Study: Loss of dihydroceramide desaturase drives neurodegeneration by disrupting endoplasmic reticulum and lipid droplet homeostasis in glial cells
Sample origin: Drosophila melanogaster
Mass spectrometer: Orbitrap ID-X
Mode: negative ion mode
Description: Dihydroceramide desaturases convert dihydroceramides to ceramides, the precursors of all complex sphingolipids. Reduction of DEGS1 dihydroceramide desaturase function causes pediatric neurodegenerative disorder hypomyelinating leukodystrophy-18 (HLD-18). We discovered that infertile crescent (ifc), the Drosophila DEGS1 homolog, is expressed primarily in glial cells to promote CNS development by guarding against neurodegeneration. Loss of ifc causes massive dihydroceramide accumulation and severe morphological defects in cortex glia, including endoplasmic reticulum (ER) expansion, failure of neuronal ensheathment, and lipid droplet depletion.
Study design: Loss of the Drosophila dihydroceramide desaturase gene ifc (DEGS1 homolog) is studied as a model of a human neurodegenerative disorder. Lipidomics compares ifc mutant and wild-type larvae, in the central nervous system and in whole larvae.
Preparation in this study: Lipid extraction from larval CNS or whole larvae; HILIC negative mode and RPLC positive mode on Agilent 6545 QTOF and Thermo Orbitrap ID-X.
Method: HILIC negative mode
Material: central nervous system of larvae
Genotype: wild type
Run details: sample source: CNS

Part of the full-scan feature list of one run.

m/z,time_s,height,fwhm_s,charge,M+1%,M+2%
136.051,837,3.7e3,21,-,-,-
123.056,837,3.7e3,37,-,-,-
107.934,837,3.6e3,23,-,-,-
166.957,837,3.5e3,87,-,-,-
191.020,837,3.3e3,27,-,-,-
110.025,837,3.3e3,27,-,-,-
141.030,837,3.1e3,21,-,-,-
155.046,837,2.4e3,10,-,-,-
150.056,837,1.9e3,17,-,-,-
117.046,837,1.9e3,20,-,-,-
327.840,837,1.8e3,60,-,-,-
98.967,839,2.8e3,14,-,-,-
154.942,839,1.8e3,15,-,-,-
135.056,839,1.8e3,17,-,-,-
175.960,841,3.3e3,41,-,-,-
87.045,841,3.3e3,19,-,-,-
187.098,841,2.3e3,39,-,-,-
93.035,843,2.8e3,66,-,-,-
155.046,843,2.5e3,10,-,-,-
154.026,843,2.0e3,8,-,-,-
83.024,845,6.5e3,10,-,-,-
74.994,845,5.2e3,39,-,-,-
78.959,845,4.4e3,15,-,-,-
176.961,845,3.8e3,50,-,-,-
372.890,845,3.5e3,166,-,-,-
162.982,845,3.1e3,17,-,-,-
116.025,845,2.9e3,33,-,-,-
150.989,845,2.5e3,10,-,-,-
93.019,847,5.8e3,31,-,-,-
106.041,847,4.0e3,17,-,-,-
108.045,847,2.3e3,15,-,-,-
125.024,847,2.0e3,52,-,-,-
94.993,849,2.0e4,8,-,-,-
118.041,849,2.7e3,15,-,-,-
74.994,851,6.6e3,23,-,-,-
102.020,851,4.8e3,21,-,-,-
171.103,851,3.2e3,25,-,-,-
85.029,851,3.2e3,29,-,-,-
103.015,851,3.1e3,19,-,-,-
216.922,851,2.9e3,64,-,-,-
115.051,851,2.5e3,23,-,-,-
234.932,851,2.0e3,78,-,-,-
148.061,851,1.7e3,31,-,-,-
157.087,853,2.5e3,81,-,-,-
120.972,853,2.4e3,35,-,-,-
158.950,853,2.2e3,10,-,-,-
123.056,855,3.2e3,15,-,-,-
94.030,855,3.1e3,14,-,-,-
115.076,855,1.8e3,14,-,-,-
117.019,857,3.9e3,17,-,-,-
112.004,857,3.6e3,44,-,-,-
125.900,857,3.3e3,31,-,-,-
113.035,859,1.9e4,14,-,-,-
173.495,859,4.4e3,19,-,-,-
127.051,859,3.4e3,17,-,-,-
86.025,859,2.9e3,10,-,-,-
118.009,859,2.3e3,14,-,-,-
191.020,859,2.2e3,25,-,-,-
147.030,859,2.2e3,17,-,-,-
105.046,859,1.9e3,15,-,-,-
154.026,859,1.9e3,12,-,-,-
153.030,859,1.8e3,14,-,-,-
88.040,861,8.5e3,12,-,-,-
94.992,861,5.1e3,17,-,-,-
137.035,861,4.0e3,15,-,-,-
112.040,861,3.2e3,25,-,-,-
123.056,861,3.2e3,17,-,-,-
141.030,861,2.9e3,46,-,-,-
122.036,861,2.6e3,49,-,-,-
132.056,861,2.2e3,23,-,-,-
138.935,861,1.9e3,52,-,-,-
67.030,861,1.9e3,23,-,-,-
146.024,861,1.9e3,8,-,-,-
81.046,861,1.9e3,43,-,-,-
154.960,861,1.9e3,23,-,-,-
144.066,861,1.7e3,41,-,-,-
102.020,862,4.9e3,79,-,-,-
138.031,862,4.6e3,35,-,-,-
125.036,862,3.2e3,21,-,-,-
118.041,862,3.1e3,14,-,-,-
107.934,862,2.9e3,15,-,-,-
122.025,862,2.8e3,27,-,-,-
120.972,862,2.3e3,10,-,-,-
71.014,862,2.1e3,10,-,-,-
160.025,862,1.8e3,27,-,-,-
156.066,862,1.7e3,17,-,-,-
68.014,864,1.6e4,122,-,-,-
134.047,864,1.1e4,25,-,-,-
96.960,864,4.6e3,27,-,-,-
130.051,864,4.2e3,29,-,-,-
87.045,864,3.7e3,21,-,-,-
116.959,864,1.9e3,54,-,-,-
93.008,866,1.9e4,10,-,-,-
142.051,866,5.6e3,44,-,-,-
106.041,866,4.4e3,14,-,-,-
78.959,866,4.3e3,17,-,-,-
136.040,866,3.3e3,21,-,-,-
86.025,866,3.1e3,19,-,-,-
99.926,866,2.4e3,21,-,-,-
142.041,866,2.2e3,27,-,-,-
137.035,868,3.8e3,8,-,-,-
105.046,868,2.6e3,25,-,-,-
145.050,868,2.1e3,31,-,-,-
94.001,868,2.0e3,21,-,-,-
99.045,868,1.8e3,39,-,-,-
146.025,868,1.7e3,19,-,-,-
116.927,870,7.4e3,8,-,-,-
157.123,870,4.7e3,37,-,-,-
100.040,870,4.6e3,35,-,-,-
136.051,870,3.5e3,68,-,-,-
113.024,870,2.1e3,17,-,-,-
122.036,870,2.0e3,10,-,-,-
135.056,870,1.9e3,27,-,-,-
123.020,870,1.8e3,43,-,-,-
129.019,872,3.1e3,23,-,-,-
118.009,872,2.5e3,14,-,-,-
127.015,872,2.5e3,27,-,-,-
116.934,872,1.8e3,19,-,-,-
107.025,874,4.5e3,39,-,-,-
115.040,874,3.0e3,14,-,-,-
120.057,874,3.0e3,29,-,-,-
154.960,874,2.3e3,44,-,-,-
170.036,874,2.0e3,85,-,-,-
76.970,876,3.4e3,15,-,-,-
133.041,876,3.4e3,27,-,-,-
159.031,876,3.3e3,50,-,-,-
116.025,876,3.1e3,17,-,-,-
122.025,876,2.5e3,12,-,-,-
151.051,876,2.3e3,41,-,-,-
146.036,876,2.0e3,14,-,-,-
143.071,876,1.8e3,19,-,-,-
111.020,878,6.1e3,95,-,-,-
96.009,878,3.7e3,25,-,-,-
158.082,878,2.2e3,29,-,-,-
283.259,878,1.9e3,33,-,-,-
93.019,880,6.0e3,12,-,-,-
125.900,880,4.0e3,12,-,-,-
111.056,880,3.4e3,10,-,-,-
103.015,880,3.1e3,14,-,-,-
118.009,880,2.3e3,19,-,-,-
73.029,880,1.9e3,12,-,-,-
71.014,880,1.8e3,19,-,-,-
148.061,880,1.8e3,35,-,-,-
157.052,882,9.0e3,23,-,-,-
98.024,882,5.2e3,50,-,-,-
125.036,882,3.4e3,17,-,-,-
112.040,882,3.2e3,42,-,-,-
187.097,882,2.8e3,23,-,-,-
155.046,882,2.7e3,27,-,-,-
194.906,882,2.3e3,15,-,-,-
157.949,882,2.2e3,25,-,-,-
67.030,882,2.1e3,17,-,-,-
74.994,884,6.6e3,15,-,-,-
117.019,884,4.5e3,41,-,-,-
138.031,884,4.1e3,12,-,-,-
98.967,884,2.9e3,10,-,-,-
148.052,884,2.8e3,43,-,-,-
120.972,884,2.7e3,33,-,-,-
108.045,884,1.9e3,8,-,-,-
128.034,886,5.2e3,31,-,-,-
137.035,886,4.0e3,17,-,-,-
115.040,886,3.7e3,17,-,-,-
123.056,886,3.2e3,14,-,-,-
118.041,886,3.0e3,31,-,-,-
107.050,886,2.7e3,12,-,-,-
162.982,886,2.5e3,17,-,-,-
165.030,886,2.0e3,42,-,-,-
132.020,888,5.6e3,56,-,-,-
102.056,888,4.6e3,41,-,-,-
106.041,888,4.0e3,13,-,-,-
133.041,888,3.8e3,58,-,-,-
127.051,888,3.0e3,13,-,-,-
150.056,888,2.2e3,87,-,-,-
113.024,888,2.1e3,15,-,-,-
199.170,888,2.1e3,128,-,-,-
185.082,888,1.9e3,66,-,-,-
78.959,890,4.0e3,25,-,-,-
129.019,890,2.7e3,31,-,-,-
96.045,890,1.8e3,56,-,-,-
74.994,891,5.2e3,10,-,-,-
116.025,891,3.3e3,23,-,-,-
85.029,891,3.1e3,33,-,-,-
116.934,891,2.5e3,23,-,-,-
144.020,891,2.4e3,31,-,-,-
196.867,891,2.4e3,19,-,-,-
122.025,891,2.4e3,10,-,-,-
176.961,893,3.1e3,15,-,-,-
143.035,893,2.9e3,6,-,-,-
151.051,893,2.2e3,17,-,-,-
81.046,893,1.9e3,17,-,-,-
127.897,893,1.8e3,15,-,-,-
153.030,893,1.7e3,15,-,-,-
148.051,895,3.4e3,42,-,-,-
115.051,895,2.3e3,12,-,-,-
142.041,895,2.2e3,19,-,-,-
158.082,895,1.8e3,12,-,-,-
99.019,897,8.3e3,13,-,-,-
142.051,897,6.0e3,13,-,-,-
138.031,897,4.2e3,21,-,-,-
88.004,897,3.7e3,17,-,-,-
103.015,897,3.3e3,21,-,-,-
162.982,897,2.9e3,15,-,-,-
143.035,897,2.9e3,89,-,-,-
93.035,897,2.4e3,13,-,-,-
191.020,897,2.1e3,42,-,-,-
158.950,897,2.0e3,40,-,-,-
127.040,897,1.8e3,56,-,-,-
162.067,897,1.8e3,27,-,-,-
187.097,897,1.8e3,12,-,-,-
124.040,899,5.3e3,75,-,-,-
125.900,899,5.2e3,19,-,-,-
156.943,899,4.6e3,17,-,-,-
96.009,899,4.0e3,33,-,-,-
105.046,899,3.1e3,25,-,-,-
98.967,899,3.1e3,21,-,-,-
108.045,899,2.8e3,15,-,-,-
154.026,899,2.1e3,33,-,-,-
203.834,899,2.0e3,65,-,-,-
283.259,899,1.8e3,17,-,-,-
74.994,901,5.4e3,10,-,-,-
96.960,901,4.3e3,17,-,-,-
115.040,901,3.3e3,25,-,-,-
139.051,903,3.4e3,23,-,-,-
127.051,903,3.1e3,13,-,-,-
187.097,903,2.1e3,15,-,-,-
146.024,903,1.9e3,8,-,-,-
125.900,905,5.4e3,21,-,-,-
108.020,905,3.1e3,70,-,-,-
116.934,905,2.4e3,10,-,-,-
157.052,907,9.8e3,10,-,-,-
142.051,907,5.3e3,19,-,-,-
112.004,907,4.0e3,42,-,-,-
125.036,907,3.9e3,25,-,-,-
110.025,907,3.8e3,60,-,-,-
144.057,907,2.4e3,77,-,-,-
94.001,907,1.9e3,27,-,-,-
71.014,907,1.8e3,29,-,-,-
134.047,909,1.2e4,58,1,7,-
157.123,909,3.7e3,10,-,-,-
154.942,909,3.3e3,48,-,-,-
129.056,909,3.1e3,17,-,-,-
144.020,909,3.0e3,23,-,-,-
150.989,909,2.8e3,77,-,-,-
142.041,909,2.5e3,14,-,-,-
158.082,909,2.1e3,12,-,-,-
110.036,909,2.0e3,42,-,-,-
67.030,909,1.9e3,27,-,-,-
85.029,911,3.4e3,12,-,-,-
125.024,911,2.5e3,39,-,-,-
283.259,911,2.3e3,14,-,-,-
157.087,911,2.3e3,42,-,-,-
120.972,911,2.3e3,25,-,-,-
156.057,911,1.9e3,40,-,-,-
123.020,911,1.7e3,21,-,-,-
107.025,913,4.1e3,40,-,-,-
164.072,913,3.9e3,35,-,-,-
108.020,913,3.3e3,15,-,-,-
120.057,913,3.2e3,31,-,-,-
162.982,913,3.1e3,37,-,-,-
141.030,913,2.8e3,27,-,-,-
196.867,913,2.8e3,27,-,-,-
88.988,913,1.8e3,17,-,-,-
93.019,915,5.9e3,15,-,-,-
94.013,915,4.3e3,64,-,-,-
111.056,915,3.9e3,23,-,-,-
94.030,915,3.8e3,27,-,-,-
127.015,915,2.7e3,27,-,-,-
107.050,915,2.6e3,14,-,-,-
143.071,915,2.0e3,33,-,-,-
162.067,915,1.8e3,40,-,-,-
134.036,915,1.7e3,25,-,-,-
89.024,917,2.0e4,202,-,-,-
113.036,917,1.9e4,89,-,-,-
68.014,917,1.7e4,23,-,-,-
100.040,917,5.7e3,50,-,-,-
116.934,917,3.3e3,35,-,-,-
123.056,917,3.1e3,44,-,-,-
143.035,917,3.1e3,17,-,-,-
176.961,917,2.8e3,21,-,-,-
137.035,918,3.8e3,27,-,-,-
125.036,918,3.8e3,19,-,-,-
155.046,918,3.0e3,37,-,-,-
105.046,918,2.9e3,10,-,-,-
132.057,918,2.9e3,68,-,-,-
129.019,918,2.8e3,15,-,-,-
118.009,918,2.8e3,10,-,-,-
85.029,918,2.7e3,10,-,-,-
194.869,918,2.7e3,64,-,-,-
122.036,918,2.5e3,62,-,-,-
166.957,918,2.3e3,8,-,-,-
115.051,918,2.1e3,17,-,-,-
147.030,918,2.0e3,21,-,-,-
114.936,920,6.9e3,62,-,-,-
96.960,920,4.3e3,37,-,-,-
118.041,920,3.8e3,27,-,-,-
117.019,920,3.7e3,48,-,-,-
94.001,920,2.2e3,29,-,-,-
91.030,922,2.0e4,23,-,-,-
74.994,922,5.7e3,15,-,-,-
130.051,922,3.9e3,21,-,-,-
136.051,922,3.7e3,29,-,-,-
162.031,922,2.8e3,77,-,-,-
108.045,922,2.5e3,23,-,-,-
135.056,922,2.3e3,23,-,-,-
127.897,922,1.9e3,19,-,-,-
129.056,924,4.0e3,27,-,-,-
78.959,924,3.6e3,15,-,-,-
112.040,924,3.3e3,12,-,-,-
143.035,924,2.8e3,31,-,-,-
139.051,924,2.5e3,33,-,-,-
141.030,924,2.5e3,10,-,-,-
127.015,924,2.5e3,8,-,-,-
283.259,924,2.2e3,31,-,-,-
67.030,924,2.1e3,27,-,-,-
116.928,926,1.9e4,8,-,-,-
194.906,926,4.6e3,46,-,-,-
116.927,926,3.3e3,8,-,-,-
117.929,926,2.1e3,10,-,-,-
154.026,926,2.0e3,8,-,-,-
107.934,928,4.6e3,60,-,-,-
136.040,928,3.7e3,46,-,-,-
108.020,928,3.3e3,10,-,-,-
157.949,928,2.3e3,42,-,-,-
101.036,928,2.1e3,10,-,-,-
94.992,930,4.1e3,13,-,-,-
150.989,930,2.5e3,8,-,-,-
143.108,930,2.2e3,33,-,-,-
68.014,932,1.9e4,27,-,-,-
117.019,932,3.5e3,10,-,-,-
155.046,932,2.2e3,13,-,-,-
156.056,932,1.8e3,10,-,-,-
134.061,932,1.7e3,29,-,-,-
100.040,934,4.7e3,21,-,-,-
173.495,934,4.4e3,12,-,-,-
171.067,934,4.1e3,50,-,-,-
138.031,934,3.9e3,10,-,-,-
118.041,934,3.8e3,23,-,-,-
98.967,934,3.2e3,19,-,-,-
105.046,934,3.1e3,19,-,-,-
157.087,934,2.1e3,37,-,-,-
151.051,934,2.0e3,31,-,-,-
73.029,934,2.0e3,12,-,-,-
110.036,934,1.9e3,13,-,-,-
88.040,936,9.4e3,83,-,-,-
137.035,936,3.8e3,15,-,-,-
164.072,936,3.7e3,27,-,-,-
115.051,936,2.4e3,31,-,-,-
127.897,936,2.1e3,17,-,-,-
191.020,936,2.1e3,25,-,-,-
135.056,936,1.8e3,15,-,-,-
114.936,938,7.3e3,12,-,-,-
85.029,938,3.4e3,17,-,-,-
154.026,938,1.9e3,10,-,-,-
84.020,938,1.7e3,23,-,-,-
98.024,940,4.9e3,10,-,-,-
136.051,940,3.6e3,8,-,-,-
108.020,940,3.5e3,17,-,-,-
157.123,942,4.5e3,14,-,-,-
102.020,942,4.2e3,8,-,-,-
76.970,942,3.5e3,15,-,-,-
194.869,942,3.3e3,23,-,-,-
93.035,942,2.4e3,15,-,-,-
118.009,942,2.3e3,23,-,-,-
205.832,942,1.9e3,58,-,-,-
151.051,942,1.9e3,8,-,-,-
94.001,942,1.9e3,17,-,-,-
137.035,943,3.4e3,8,-,-,-
162.982,943,3.1e3,15,-,-,-
107.050,943,3.0e3,21,-,-,-
141.030,943,2.8e3,19,-,-,-
160.015,943,1.7e3,23,-,-,-
111.056,947,4.4e3,21,-,-,-
133.041,947,3.7e3,12,-,-,-
157.052,949,1.0e4,40,-,-,-
154.942,949,3.6e3,33,-,-,-
143.035,949,3.6e3,17,-,-,-
142.041,949,2.6e3,17,-,-,-
156.057,949,1.8e3,19,-,-,-
144.020,951,2.9e3,12,-,-,-
144.057,951,2.7e3,39,-,-,-
91.030,953,2.1e4,33,-,-,-
